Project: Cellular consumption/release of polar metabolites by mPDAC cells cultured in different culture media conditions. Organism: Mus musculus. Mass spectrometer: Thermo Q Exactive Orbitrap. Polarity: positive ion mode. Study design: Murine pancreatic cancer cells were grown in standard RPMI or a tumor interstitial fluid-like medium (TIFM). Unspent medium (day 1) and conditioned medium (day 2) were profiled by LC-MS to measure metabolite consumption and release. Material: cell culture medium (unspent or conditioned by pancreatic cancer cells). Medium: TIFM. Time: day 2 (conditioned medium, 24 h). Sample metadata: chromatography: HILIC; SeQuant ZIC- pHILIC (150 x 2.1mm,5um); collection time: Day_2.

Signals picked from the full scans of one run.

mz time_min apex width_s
320.609 10.43 2.5e5 11
98.806 10.43 1.9e5 12
78.099 10.43 1.9e5 16
86.032 10.43 1.8e5 20
359.149 10.45 8.4e5 15
204.105 10.45 7.8e5 16
154.075 10.45 5.4e5 9
349.129 10.45 4.6e5 7
158.155 10.45 3.9e5 45
245.197 10.45 3.8e5 9
70.065 10.45 3.5e5 5
312.402 10.45 3.4e5 8
270.139 10.45 3.2e5 11
256.783 10.45 2.9e5 14
144.157 10.45 2.7e5 15
115.618 10.45 2.6e5 15
98.839 10.45 2.4e5 9
85.217 10.45 2.1e5 11
364.166 10.47 5.3e5 11
131.034 10.47 4.8e5 12
192.025 10.47 4.8e5 16
360.174 10.47 3.9e5 18
235.022 10.47 3.8e5 8
387.192 10.47 3.4e5 14
172.080 10.47 2.9e5 7
170.043 10.47 2.9e5 18
586.862 10.47 2.8e5 19
357.219 10.47 2.8e5 8
89.217 10.47 2.8e5 16
158.611 10.47 2.7e5 13
113.071 10.49 7.2e5 24
148.042 10.49 5.4e5 14
183.121 10.49 4.6e5 14
188.445 10.49 3.9e5 15
133.098 10.49 3.8e5 13
271.361 10.49 3.7e5 12
464.299 10.49 3.4e5 14
153.062 10.49 3.1e5 9
79.029 10.49 1.8e5 7
115.963 10.49 1.5e5 13
285.120 10.51 2.0e5 12
351.199 10.53 5.9e5 12
164.094 10.53 3.3e5 11
753.778 10.53 3.0e5 11
132.082 10.53 2.7e5 11
132.054 10.53 2.4e5 8
130.098 10.53 2.1e5 12
223.572 10.53 2.0e5 5
146.082 10.53 1.7e5 12
148.108 10.53 1.6e5 7
332.187 10.53 1.4e5 7
178.108 10.55 7.6e5 14
148.080 10.55 6.3e5 15
206.124 10.55 4.3e5 11
116.071 10.55 3.4e5 15
438.071 10.55 2.0e5 12
142.292 10.55 1.7e5 6
178.123 10.55 1.6e5 15
154.189 10.55 1.5e5 5
121.088 10.55 1.2e5 7
424.015 10.57 3.6e5 8
162.613 10.57 3.3e5 14
204.124 10.57 3.2e5 19
296.157 10.57 3.0e5 14
261.078 10.57 1.9e5 11
193.134 10.57 1.6e5 18
340.677 10.57 1.5e5 9
280.166 10.57 1.3e5 11
182.023 10.59 5.9e5 13
150.086 10.59 4.9e5 11
178.009 10.59 4.4e5 13
274.104 10.59 3.3e5 8
169.134 10.59 2.6e5 18
242.136 10.59 2.6e5 13
165.114 10.59 2.1e5 180
88.040 10.61 3.8e5 12
274.275 10.61 2.0e5 19
167.093 10.61 1.6e5 11
141.066 10.61 1.3e5 7
199.044 10.63 5.5e5 11
91.050 10.63 4.6e5 11
177.062 10.63 3.9e5 12
120.048 10.63 3.8e5 11
296.213 10.63 3.7e5 17
179.085 10.63 3.7e5 8
290.137 10.63 2.5e5 12
185.093 10.63 2.5e5 9
161.075 10.63 2.1e5 8
151.090 10.63 1.4e5 12
137.055 10.65 8.2e5 12
116.035 10.65 2.8e5 11
76.031 10.65 2.0e5 13
324.046 10.65 1.8e5 13
157.061 10.65 1.7e5 9
160.041 10.65 1.2e5 6
132.066 10.65 1.1e5 5
99.056 10.67 4.1e5 74
175.072 10.67 2.5e5 12
90.092 10.67 2.4e5 33
140.063 10.67 2.1e5 8
